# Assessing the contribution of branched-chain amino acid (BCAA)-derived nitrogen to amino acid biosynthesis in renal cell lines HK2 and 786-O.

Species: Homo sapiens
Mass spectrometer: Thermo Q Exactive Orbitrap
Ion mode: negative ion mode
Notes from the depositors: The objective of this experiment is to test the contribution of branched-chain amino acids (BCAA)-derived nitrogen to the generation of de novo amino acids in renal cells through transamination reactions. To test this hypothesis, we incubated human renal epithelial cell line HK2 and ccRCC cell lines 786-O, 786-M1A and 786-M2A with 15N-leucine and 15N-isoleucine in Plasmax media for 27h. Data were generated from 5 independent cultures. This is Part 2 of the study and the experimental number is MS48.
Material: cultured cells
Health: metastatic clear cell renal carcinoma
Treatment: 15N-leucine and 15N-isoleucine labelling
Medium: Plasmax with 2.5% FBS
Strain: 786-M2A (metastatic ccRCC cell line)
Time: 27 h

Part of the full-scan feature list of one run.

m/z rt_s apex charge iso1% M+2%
208.020 666 8.1e4 - - -
217.007 667 1.6e5 - - -
146.064 667 7.8e4 - - -
488.161 667 7.3e4 - - -
254.882 668 2.5e5 - - -
116.080 668 2.1e5 - - -
231.023 668 1.3e5 - - -
219.186 668 9.4e4 - - -
343.090 668 9.1e4 - - -
159.066 668 8.9e4 - - -
142.051 668 7.4e4 - - -
168.050 668 5.6e4 - - -
235.953 669 5.6e5 - - -
76.970 669 3.4e5 - - -
404.104 669 2.2e5 1 18 -
93.019 669 1.2e5 - - -
411.089 669 1.1e5 - - -
273.992 669 7.9e4 - - -
210.931 669 5.4e4 - - -
78.919 671 1.5e5 - - -
286.911 671 6.2e4 - - -
313.930 672 3.8e5 - - -
154.027 672 3.7e5 - - -
117.019 672 3.6e5 - - -
104.035 672 2.0e5 - - -
94.993 672 1.1e5 - - -
78.959 672 1.0e5 - - -
343.124 672 9.1e4 - - -
332.859 672 8.3e4 - - -
278.000 672 6.8e4 - - -
105.936 673 7.6e5 - - -
174.954 673 6.2e5 - - -
103.999 673 5.3e5 - - -
133.033 673 3.4e5 - - -
155.947 673 1.9e5 - - -
80.917 673 1.8e5 - - -
140.919 673 1.4e5 - - -
154.037 673 1.1e5 - - -
330.861 673 9.5e4 - - -
314.930 673 6.6e4 - - -
207.830 673 5.4e4 - - -
95.980 675 5.0e5 - - -
172.949 675 7.6e4 - - -
168.043 675 6.9e4 - - -
137.035 675 6.1e4 - - -
234.921 676 1.8e5 - - -
292.891 676 1.4e5 - - -
78.959 676 1.3e5 - - -
122.985 676 1.1e5 - - -
350.860 676 1.0e5 - - -
172.965 676 6.1e4 - - -
121.029 677 8.3e5 - - -
182.058 677 7.0e5 1 6 -
76.970 677 3.6e5 - - -
129.019 677 3.2e5 - - -
154.062 677 3.2e5 1 7 27
80.965 677 2.0e5 - - -
184.967 677 1.9e5 - - -
300.049 677 1.3e5 - - -
118.051 677 9.9e4 - - -
152.011 677 9.7e4 - - -
176.817 677 5.7e4 - - -
84.009 678 6.2e5 - - -
334.125 678 4.1e5 1 15 -
164.035 678 2.9e5 - - -
273.883 678 1.7e5 - - -
142.917 678 1.3e5 - - -
94.977 678 7.4e4 - - -
94.971 678 5.8e4 - - -
315.927 678 5.5e4 - - -
94.993 680 1.4e5 - - -
274.880 680 8.4e4 - - -
229.082 680 8.2e4 - - -
102.056 681 6.7e5 - - -
103.003 681 2.2e5 - - -
193.035 682 7.9e5 - - -
171.006 682 5.5e5 - - -
78.919 682 1.7e5 - - -
334.896 682 1.2e5 - - -
253.050 682 1.1e5 - - -
394.850 682 6.5e4 - - -
228.064 682 6.2e4 - - -
398.972 682 5.6e4 - - -
96.977 683 3.4e5 - - -
328.879 683 8.6e4 - - -
262.907 683 8.2e4 - - -
107.934 685 3.7e5 - - -
134.047 685 3.4e5 - - -
80.917 685 1.9e5 - - -
149.034 685 1.6e5 - - -
96.985 685 9.2e4 - - -
400.867 685 7.1e4 - - -
260.129 685 5.5e4 - - -
161.045 686 7.2e5 - - -
125.900 686 3.0e5 - - -
294.903 686 1.1e5 - - -
178.815 686 1.0e5 - - -
219.184 686 8.1e4 - - -
251.003 686 5.4e4 - - -
103.040 687 3.1e5 - - -
227.936 687 1.5e5 - - -
396.956 687 9.9e4 - - -
280.103 688 1.1e5 - - -
203.067 688 7.7e4 - - -
229.991 688 7.1e4 - - -
101.028 688 7.1e4 - - -
266.998 688 6.7e4 - - -
206.988 688 5.5e4 - - -
166.996 690 2.7e5 - - -
258.038 690 2.2e5 - - -
171.041 690 7.9e4 - - -
428.026 690 6.9e4 - - -
343.979 690 6.3e4 - - -
205.052 690 5.8e4 - - -
194.038 690 5.4e4 - - -
99.009 691 6.5e5 - - -
144.030 691 9.5e4 - - -
177.040 691 8.5e4 - - -
318.979 691 7.9e4 - - -
323.028 691 6.4e4 - - -
190.972 691 6.0e4 - - -
326.965 691 5.8e4 - - -
298.114 691 5.4e4 - - -
121.029 692 8.3e5 - - -
105.936 692 7.0e5 - - -
103.999 692 5.8e5 - - -
260.980 692 5.6e5 - - -
138.019 692 5.2e5 - - -
134.047 692 4.6e5 1 6 -
278.981 692 4.5e5 1 14 -
487.099 692 3.5e5 1 24 -
367.105 692 3.2e5 - - -
125.900 692 3.1e5 - - -
344.975 692 1.9e5 - - -
241.030 692 1.8e5 - - -
349.161 692 1.6e5 - - -
116.035 692 9.5e4 - - -
163.061 692 9.1e4 - - -
307.002 692 8.0e4 - - -
259.022 692 8.0e4 - - -
473.238 692 7.1e4 - - -
233.946 692 5.5e4 - - -
201.038 693 4.4e5 - - -
221.012 693 3.4e5 - - -
76.970 693 3.1e5 - - -
235.013 693 2.3e5 - - -
225.061 693 2.1e5 - - -
263.038 693 2.0e5 - - -
141.019 693 1.5e5 - - -
162.048 693 1.3e5 - - -
170.082 693 9.8e4 - - -
159.029 693 9.0e4 - - -
257.033 693 8.5e4 - - -
245.027 693 7.7e4 - - -
366.108 693 7.4e4 - - -
223.045 693 6.8e4 - - -
344.098 693 6.1e4 - - -
191.056 693 5.9e4 - - -
84.009 695 6.5e5 - - -
429.058 695 5.7e5 1 14 -
125.024 695 2.4e5 - - -
283.029 695 2.2e5 - - -
179.062 695 2.1e5 - - -
147.049 695 1.7e5 - - -
239.077 695 1.7e5 - - -
87.009 695 1.7e5 - - -
361.007 695 1.3e5 - - -
239.016 695 1.1e5 - - -
113.024 695 9.7e4 - - -
143.035 695 8.3e4 - - -
282.033 695 7.3e4 - - -
120.045 695 6.9e4 - - -
238.108 695 6.6e4 - - -
222.061 695 5.8e4 - - -
187.061 695 5.5e4 - - -
258.982 696 5.7e5 - - -
128.035 696 4.4e5 - - -
417.187 696 4.4e5 1 24 -
238.127 696 2.6e5 - - -
169.098 696 2.6e5 - - -
392.565 696 1.5e5 - - -
246.967 696 1.4e5 - - -
179.078 696 1.4e5 - - -
346.055 696 1.3e5 - - -
219.048 696 1.2e5 - - -
179.036 696 6.3e4 - - -
188.092 697 2.3e5 - - -
239.022 697 2.0e5 - - -
294.179 697 8.3e4 - - -
242.103 697 8.0e4 - - -
245.103 697 7.8e4 - - -
191.019 697 6.8e4 - - -
494.047 697 6.4e4 - - -
298.989 697 6.1e4 - - -
201.017 697 5.9e4 - - -
136.991 697 5.9e4 - - -
313.044 697 5.6e4 - - -
324.945 697 5.5e4 - - -
317.000 698 1.4e5 - - -
628.555 698 9.6e4 - - -
